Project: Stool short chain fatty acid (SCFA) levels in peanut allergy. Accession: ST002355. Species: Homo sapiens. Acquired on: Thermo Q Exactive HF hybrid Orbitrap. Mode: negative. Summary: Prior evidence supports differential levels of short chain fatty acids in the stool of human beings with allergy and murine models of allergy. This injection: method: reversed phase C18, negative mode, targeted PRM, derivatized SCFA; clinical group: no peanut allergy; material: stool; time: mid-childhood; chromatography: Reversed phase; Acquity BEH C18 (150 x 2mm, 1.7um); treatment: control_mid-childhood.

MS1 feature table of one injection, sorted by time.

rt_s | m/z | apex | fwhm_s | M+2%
326 | 168.948 | 9.6e3 | 4 | -
326 | 199.097 | 5.3e3 | 2 | -
326 | 235.861 | 1.2e4 | 8 | -
326 | 273.098 | 6.3e3 | 7 | -
326 | 191.930 | 7.2e3 | 7 | -
327 | 168.948 | 8.9e3 | 3 | -
327 | 288.901 | 7.2e3 | 8 | -
327 | 267.924 | 6.0e3 | 25 | -
328 | 283.947 | 7.7e3 | 14 | -
328 | 207.984 | 5.8e3 | 3 | -
328 | 225.064 | 2.7e4 | 1 | -
328 | 244.897 | 6.0e3 | 3 | -
328 | 199.002 | 5.7e3 | 3 | -
328 | 207.012 | 1.3e4 | 9 | -
328 | 273.923 | 7.8e3 | 23 | -
328 | 180.812 | 6.7e3 | 9 | -
329 | 181.931 | 5.9e3 | 16 | -
329 | 268.921 | 8.5e3 | 27 | -
329 | 190.014 | 7.0e3 | 3 | -
329 | 236.759 | 6.8e3 | 5 | -
329 | 367.907 | 6.0e3 | 2 | -
329 | 433.837 | 5.7e3 | 2 | -
329 | 398.887 | 5.3e3 | 3 | -
329 | 322.035 | 1.8e4 | 3 | -
329 | 324.954 | 1.3e4 | 4 | -
329 | 332.001 | 8.4e3 | 2 | -
329 | 394.938 | 7.5e3 | 3 | -
329 | 318.875 | 7.2e3 | 2 | -
329 | 350.014 | 6.7e3 | 2 | -
329 | 390.875 | 6.6e3 | 23 | -
329 | 176.900 | 5.4e3 | 7 | -
329 | 335.896 | 5.3e3 | 4 | -
329 | 354.026 | 2.9e4 | 3 | -
329 | 323.964 | 2.8e4 | 3 | -
329 | 325.993 | 1.1e4 | 2 | -
329 | 284.024 | 6.8e3 | 2 | -
329 | 383.852 | 6.2e3 | 6 | -
329 | 157.086 | 5.9e3 | 15 | -
329 | 284.886 | 5.8e3 | 11 | -
330 | 282.026 | 1.7e4 | 4 | -
330 | 152.046 | 1.1e4 | 4 | -
330 | 414.996 | 7.0e3 | 3 | -
330 | 377.858 | 6.4e3 | 5 | -
330 | 189.920 | 6.2e3 | 4 | -
330 | 355.855 | 5.6e3 | 3 | -
330 | 338.061 | 2.5e4 | 3 | -
330 | 436.978 | 2.1e4 | 3 | -
330 | 174.914 | 1.5e4 | 8 | -
330 | 358.961 | 1.0e4 | 3 | -
330 | 338.048 | 9.1e3 | 3 | -
330 | 321.962 | 8.0e3 | 2 | -
330 | 200.940 | 7.9e3 | 28 | -
330 | 191.931 | 7.6e3 | 6 | -
330 | 325.962 | 6.9e3 | 3 | -
330 | 404.967 | 6.6e3 | 2 | -
330 | 215.067 | 6.0e3 | 2 | -
330 | 208.983 | 6.0e3 | 6 | -
330 | 168.948 | 9.6e3 | 4 | -
330 | 179.997 | 8.5e3 | 4 | -
330 | 325.907 | 6.9e3 | 14 | -
330 | 179.034 | 5.9e3 | 5 | -
330 | 168.919 | 5.7e3 | 2 | -
330 | 379.922 | 5.6e3 | 19 | -
330 | 361.046 | 5.5e3 | 2 | -
330 | 192.890 | 5.9e3 | 3 | -
330 | 320.891 | 5.8e3 | 7 | -
331 | 187.061 | 6.9e3 | 19 | -
331 | 219.931 | 6.3e3 | 5 | -
331 | 462.879 | 6.2e3 | 7 | -
331 | 194.988 | 5.8e3 | 3 | -
331 | 209.076 | 5.7e3 | 7 | -
331 | 200.129 | 5.6e3 | 4 | -
331 | 437.041 | 1.8e4 | 3 | -
331 | 181.016 | 9.1e3 | 7 | -
331 | 365.889 | 8.9e3 | 3 | -
331 | 231.087 | 5.5e3 | 2 | -
331 | 238.871 | 5.4e3 | 5 | -
331 | 236.936 | 5.4e3 | 2 | -
331 | 174.997 | 1.5e4 | 3 | -
331 | 350.859 | 7.8e3 | 11 | -
331 | 460.029 | 5.6e3 | 3 | -
331 | 207.984 | 5.5e3 | 3 | -
332 | 180.929 | 9.2e3 | 7 | -
332 | 207.976 | 8.2e3 | 13 | -
332 | 222.911 | 6.8e3 | 8 | -
332 | 277.940 | 1.1e4 | 9 | -
332 | 180.084 | 1.1e4 | 3 | -
332 | 226.900 | 5.7e3 | 2 | -
332 | 288.915 | 5.3e3 | 2 | -
332 | 246.923 | 6.4e3 | 3 | -
332 | 158.892 | 6.0e3 | 6 | -
332 | 341.906 | 6.0e3 | 13 | -
332 | 172.982 | 5.4e3 | 4 | -
333 | 228.903 | 1.8e4 | 89 | -
333 | 186.939 | 7.0e3 | 9 | -
333 | 318.875 | 6.5e3 | 1 | -
333 | 202.918 | 6.2e3 | 9 | -
333 | 263.889 | 6.0e3 | 5 | -
333 | 195.810 | 5.4e3 | 3 | -
333 | 290.874 | 8.7e3 | 58 | -
333 | 178.025 | 7.3e3 | 8 | -
333 | 304.906 | 7.3e3 | 3 | -
333 | 375.844 | 5.9e3 | 1 | -
333 | 358.861 | 5.8e3 | 4 | -
333 | 364.878 | 5.4e3 | 5 | -
333 | 248.029 | 2.8e4 | 8 | -
333 | 181.038 | 1.4e4 | 8 | -
333 | 292.105 | 1.1e4 | 3 | -
333 | 392.952 | 5.9e3 | 3 | -
333 | 278.930 | 3.1e4 | 7 | -
333 | 218.015 | 1.5e4 | 8 | -
333 | 280.927 | 7.8e3 | 9 | -
333 | 168.919 | 6.7e3 | 2 | -
333 | 237.924 | 5.7e3 | 7 | -
334 | 191.931 | 9.1e3 | 4 | -
334 | 279.938 | 8.4e3 | 8 | -
334 | 168.948 | 8.1e3 | 8 | -
334 | 189.870 | 6.9e3 | 11 | -
334 | 438.874 | 6.9e3 | 10 | -
334 | 294.035 | 6.2e3 | 5 | -
334 | 462.879 | 6.1e3 | 3 | -
334 | 373.905 | 6.2e3 | 6 | -
334 | 181.931 | 5.7e3 | 2 | -
334 | 189.076 | 6.6e3 | 10 | -
334 | 219.862 | 6.3e3 | 7 | -
335 | 162.912 | 7.5e3 | 6 | -
335 | 153.932 | 7.1e3 | 11 | -
335 | 174.998 | 1.1e4 | 2 | -
335 | 315.059 | 8.5e3 | 3 | -
335 | 292.870 | 8.0e3 | 29 | -
335 | 180.813 | 7.7e3 | 2 | -
335 | 171.831 | 5.7e3 | 9 | -
335 | 350.040 | 1.0e4 | 3 | -
335 | 227.092 | 7.6e3 | 13 | -
335 | 243.956 | 7.5e3 | 10 | -
335 | 392.870 | 7.0e3 | 28 | -
335 | 175.060 | 6.4e3 | 7 | -
336 | 310.021 | 2.8e4 | 4 | -
336 | 174.914 | 1.6e4 | 8 | -
336 | 253.060 | 1.3e4 | 4 | -
336 | 235.861 | 1.1e4 | 9 | -
336 | 234.052 | 9.0e3 | 4 | -
336 | 396.985 | 8.5e3 | 3 | -
336 | 350.030 | 7.7e3 | 4 | -
336 | 378.009 | 7.5e3 | 3 | -
336 | 442.991 | 6.8e3 | 3 | -
336 | 227.053 | 6.8e3 | 9 | -
336 | 161.893 | 6.4e3 | 4 | -
336 | 418.967 | 6.3e3 | 2 | -
336 | 388.038 | 2.7e4 | 4 | -
336 | 238.083 | 2.3e4 | 4 | -
336 | 372.022 | 7.0e3 | 4 | -
336 | 173.045 | 5.7e3 | 3 | -
336 | 252.883 | 5.6e3 | 2 | -
336 | 342.032 | 2.0e4 | 4 | -
336 | 254.906 | 7.3e3 | 6 | -
336 | 379.210 | 6.8e3 | 2 | -
336 | 164.895 | 6.7e3 | 20 | -
336 | 288.039 | 6.4e3 | 3 | -
336 | 174.996 | 1.5e4 | 3 | -
336 | 337.040 | 1.3e4 | 5 | -
336 | 312.019 | 9.3e3 | 4 | -
336 | 180.084 | 8.2e3 | 4 | -
336 | 207.984 | 5.7e3 | 2 | -
337 | 382.021 | 1.2e4 | 5 | -
337 | 456.025 | 7.2e3 | 3 | -
337 | 204.956 | 6.1e3 | 5 | -
337 | 400.910 | 7.1e3 | 7 | -
338 | 170.832 | 6.9e3 | 9 | -
338 | 180.929 | 8.6e3 | 4 | -
338 | 257.103 | 6.7e3 | 22 | -
338 | 263.889 | 6.2e3 | 3 | -
338 | 375.143 | 8.9e3 | 1 | -
338 | 329.137 | 7.4e3 | 1 | -
338 | 342.825 | 6.6e3 | 8 | -
338 | 216.909 | 5.7e3 | 8 | -
339 | 436.877 | 1.2e4 | 46 | -
340 | 255.922 | 1.5e4 | 33 | -
340 | 160.914 | 8.8e3 | 10 | -
340 | 417.925 | 8.1e3 | 4 | -
340 | 201.906 | 7.2e3 | 7 | -
340 | 199.097 | 6.3e3 | 13 | -
340 | 362.111 | 5.6e3 | 2 | -
340 | 209.076 | 5.3e3 | 2 | -
340 | 154.014 | 8.2e3 | 30 | -
340 | 273.923 | 7.3e3 | 5 | -
340 | 384.894 | 6.2e3 | 3 | -
340 | 204.966 | 6.0e3 | 10 | -
340 | 377.858 | 5.6e3 | 4 | -
340 | 211.097 | 1.1e4 | 19 | -
340 | 389.892 | 8.9e3 | 11 | -
340 | 200.919 | 8.4e3 | 11 | -
340 | 201.932 | 6.2e3 | 3 | -
340 | 318.875 | 5.9e3 | 4 | -
340 | 324.095 | 2.6e4 | 3 | -
340 | 174.997 | 1.9e4 | 10 | -
340 | 187.061 | 7.4e3 | 8 | -
340 | 161.893 | 6.7e3 | 2 | -
340 | 388.874 | 5.8e3 | 7 | -
341 | 171.019 | 1.0e4 | 8 | -
341 | 207.984 | 6.0e3 | 2 | -
341 | 271.119 | 5.7e3 | 3 | -
341 | 297.153 | 5.5e3 | 4 | -
341 | 172.982 | 6.1e3 | 4 | -
341 | 312.885 | 6.1e3 | 5 | -
341 | 254.906 | 7.2e3 | 4 | -
342 | 207.051 | 6.2e3 | 27 | -
342 | 316.875 | 1.2e4 | 14 | -
342 | 249.905 | 1.1e4 | 30 | -
342 | 288.901 | 1.1e4 | 4 | -
342 | 333.122 | 9.9e3 | 3 | -
342 | 160.914 | 9.4e3 | 2 | -
342 | 202.960 | 8.0e3 | 11 | -
342 | 298.944 | 1.4e4 | 50 | -
342 | 235.862 | 1.2e4 | 3 | -
342 | 282.936 | 9.0e3 | 31 | -
342 | 274.960 | 9.0e3 | 10 | -
342 | 317.892 | 7.2e3 | 28 | -
342 | 158.892 | 7.2e3 | 7 | -
343 | 401.926 | 1.2e4 | 31 | -
343 | 168.919 | 9.0e3 | 5 | -
343 | 170.870 | 8.9e3 | 32 | -
343 | 277.002 | 8.6e3 | 1 | -
343 | 162.912 | 8.4e3 | 4 | -
343 | 239.054 | 7.8e3 | 7 | -
343 | 325.906 | 7.7e3 | 8 | -
343 | 284.886 | 7.8e3 | 2 | -
343 | 190.014 | 2.3e4 | 4 | -
343 | 296.890 | 1.5e4 | 7 | -
343 | 306.102 | 1.3e4 | 3 | -
343 | 187.097 | 1.2e4 | 44 | -
343 | 180.912 | 1.1e4 | 10 | -
343 | 452.067 | 8.8e3 | 2 | -
343 | 297.962 | 2.7e4 | 8 | -
343 | 169.050 | 1.4e4 | 4 | -
343 | 197.812 | 1.3e4 | 2 | -
344 | 303.995 | 3.0e4 | 5 | -
344 | 333.967 | 1.2e4 | 8 | -
344 | 296.056 | 1.4e4 | 6 | -
344 | 279.000 | 1.3e4 | 4 | -
344 | 471.956 | 1.1e4 | 2 | -
344 | 305.994 | 1.6e4 | 3 | -
344 | 298.970 | 1.3e4 | 3 | -
344 | 236.047 | 2.1e4 | 4 | -
344 | 175.968 | 1.6e4 | 12 | -
344 | 187.934 | 1.5e4 | 9 | -
344 | 407.991 | 1.4e4 | 4 | -
344 | 164.928 | 1.3e4 | 3 | -
344 | 425.099 | 1.2e4 | 1 | -
344 | 160.915 | 1.2e4 | 2 | -
345 | 440.889 | 2.5e4 | 8 | -
345 | 313.124 | 2.0e4 | 5 | -
345 | 450.071 | 2.0e4 | 5 | -
345 | 227.967 | 1.6e4 | 4 | -
345 | 315.012 | 1.3e4 | 3 | -
345 | 448.071 | 1.2e4 | 4 | -
345 | 265.094 | 3.1e4 | 4 | -
345 | 277.002 | 1.9e4 | 3 | -
345 | 372.996 | 1.9e4 | 6 | -
345 | 371.983 | 1.6e4 | 4 | -
345 | 174.914 | 1.5e4 | 5 | -
345 | 477.974 | 2.7e4 | 5 | -
345 | 215.092 | 1.6e4 | 2 | -
346 | 178.815 | 2.8e4 | 63 | -
346 | 329.155 | 2.4e4 | 5 | -
346 | 273.092 | 2.1e4 | 6 | -
346 | 150.019 | 1.9e4 | 6 | -
346 | 288.972 | 1.7e4 | 4 | -
346 | 197.812 | 1.6e4 | 3 | -
346 | 384.885 | 1.3e4 | 4 | -
346 | 305.003 | 1.2e4 | 5 | -
346 | 153.063 | 3.1e4 | 3 | -
346 | 295.982 | 2.8e4 | 1 | -
346 | 254.926 | 2.7e4 | 8 | -
346 | 288.937 | 2.4e4 | 6 | -
346 | 324.120 | 2.4e4 | 5 | -
346 | 178.061 | 1.8e4 | 5 | -
346 | 431.127 | 1.8e4 | 4 | -
346 | 333.898 | 1.4e4 | 5 | -
346 | 399.957 | 3.0e4 | 5 | -
346 | 300.997 | 2.9e4 | 5 | -
346 | 291.956 | 2.7e4 | 8 | -
346 | 322.914 | 2.5e4 | 8 | -
346 | 285.092 | 2.5e4 | 5 | -
346 | 308.916 | 2.2e4 | 103 | -
346 | 332.922 | 2.0e4 | 71 | -
346 | 297.001 | 1.9e4 | 6 | -
346 | 474.955 | 1.4e4 | 2 | -
346 | 279.955 | 1.3e4 | 6 | -
346 | 181.080 | 3.0e4 | 5 | -
346 | 328.951 | 1.9e4 | 5 | -
346 | 231.031 | 1.9e4 | 5 | -
346 | 312.072 | 1.5e4 | 8 | -
346 | 283.065 | 1.5e4 | 12 | -
346 | 432.140 | 1.4e4 | 6 | -
346 | 180.929 | 1.3e4 | 13 | -
346 | 181.016 | 1.2e4 | 5 | -
347 | 292.025 | 2.9e4 | 4 | -
347 | 320.066 | 2.3e4 | 3 | -
347 | 176.046 | 1.8e4 | 3 | -
347 | 216.937 | 1.7e4 | 101 | -
347 | 329.103 | 1.6e4 | 2 | -
347 | 196.343 | 1.3e4 | 5 | -
347 | 272.899 | 1.3e4 | 6 | -
347 | 362.941 | 1.9e4 | 7 | -
347 | 157.050 | 1.6e4 | 3 | -
347 | 156.915 | 1.2e4 | 19 | -
347 | 430.114 | 2.7e4 | 6 | -
347 | 232.990 | 2.2e4 | 3 | -
347 | 323.938 | 2.2e4 | 5 | -
347 | 248.887 | 1.6e4 | 3 | -
347 | 318.922 | 1.5e4 | 7 | -
347 | 290.903 | 1.1e4 | 4 | -
348 | 216.919 | 1.6e4 | 6 | -
348 | 294.943 | 1.4e4 | 4 | -
348 | 224.913 | 1.4e4 | 5 | -
348 | 166.943 | 1.2e4 | 5 | -
348 | 316.887 | 1.2e4 | 11 | -
348 | 447.053 | 1.8e4 | 6 | -
348 | 427.859 | 1.5e4 | 4 | -
348 | 172.929 | 1.1e4 | 4 | -
348 | 325.862 | 1.0e4 | 35 | -
348 | 203.327 | 1.4e4 | 4 | -
348 | 298.887 | 1.4e4 | 5 | -
348 | 174.997 | 1.4e4 | 3 | -
348 | 159.102 | 1.0e4 | 12 | -
348 | 396.882 | 9.2e3 | 5 | -
349 | 176.817 | 2.4e4 | 12 | -
349 | 168.948 | 1.1e4 | 4 | -
349 | 234.158 | 9.9e3 | 6 | -
349 | 258.035 | 1.5e4 | 2 | -
349 | 200.166 | 1.5e4 | 3 | -
349 | 230.900 | 1.3e4 | 30 | -
349 | 369.861 | 6.8e3 | 22 | -
349 | 215.092 | 1.1e4 | 65 | -
349 | 337.889 | 1.0e4 | 26 | -
349 | 180.812 | 7.1e3 | 2 | -
349 | 388.874 | 6.8e3 | 2 | -
349 | 292.909 | 1.7e4 | 67 | -
349 | 273.918 | 1.7e4 | 63 | -
349 | 207.918 | 1.5e4 | 4 | -
349 | 250.887 | 1.4e4 | 65 | -
349 | 199.921 | 1.1e4 | 65 | -
349 | 288.953 | 1.1e4 | 9 | -
349 | 200.986 | 9.2e3 | 59 | -
349 | 216.898 | 8.6e3 | 35 | -
349 | 236.912 | 7.8e3 | 2 | -
349 | 181.017 | 6.5e3 | 1 | -
350 | 174.914 | 1.6e4 | 8 | -
350 | 298.944 | 1.5e4 | 11 | -
350 | 154.923 | 1.1e4 | 26 | -
350 | 187.888 | 9.4e3 | 5 | -
350 | 316.875 | 8.4e3 | 2 | -
350 | 462.879 | 8.2e3 | 9 | -
350 | 228.963 | 1.4e4 | 66 | -
350 | 264.929 | 1.0e4 | 36 | -
350 | 255.033 | 8.9e3 | 44 | -
350 | 259.014 | 7.7e3 | 5 | -
350 | 157.871 | 5.8e3 | 4 | -
350 | 437.148 | 9.0e3 | 2 | -
350 | 411.894 | 8.5e3 | 1 | -
350 | 191.929 | 6.0e3 | 1 | -
350 | 293.885 | 1.8e4 | 68 | -
350 | 447.177 | 1.2e4 | 2 | -
350 | 235.861 | 1.2e4 | 5 | -
350 | 225.915 | 1.0e4 | 11 | -
350 | 160.914 | 9.2e3 | 3 | -
350 | 266.910 | 7.8e3 | 8 | -
351 | 207.012 | 1.5e4 | 7 | -
351 | 162.838 | 1.1e4 | 37 | -
351 | 287.906 | 1.0e4 | 48 | -
351 | 204.892 | 6.5e3 | 4 | -
351 | 392.870 | 5.9e3 | 1 | -
351 | 244.888 | 1.0e4 | 51 | -
351 | 267.887 | 7.2e3 | 63 | -
351 | 246.923 | 6.6e3 | 4 | -
351 | 283.947 | 6.2e3 | 2 | -
351 | 373.906 | 5.7e3 | 2 | -
351 | 249.905 | 8.9e3 | 9 | -
351 | 153.932 | 8.6e3 | 14 | -
351 | 256.895 | 7.2e3 | 44 | -
351 | 389.892 | 7.0e3 | 30 | -
352 | 197.028 | 1.8e4 | 1 | -
352 | 325.901 | 1.3e4 | 59 | -
352 | 187.934 | 1.3e4 | 65 | -
352 | 316.875 | 8.8e3 | 48 | -
352 | 157.086 | 8.0e3 | 59 | -
352 | 179.902 | 7.0e3 | 14 | -
352 | 350.859 | 5.9e3 | 17 | -
352 | 254.906 | 7.3e3 | 64 | -
352 | 343.894 | 6.4e3 | 8 | -
352 | 196.885 | 6.2e3 | 13 | -
352 | 166.926 | 1.2e4 | 20 | -
352 | 369.906 | 8.6e3 | 10 | -
352 | 242.875 | 6.9e3 | 3 | -
352 | 168.948 | 6.8e3 | 2 | -
352 | 263.889 | 5.6e3 | 5 | -
352 | 307.890 | 1.4e4 | 63 | -
352 | 250.047 | 5.7e3 | 2 | -
353 | 288.915 | 6.9e3 | 3 | -
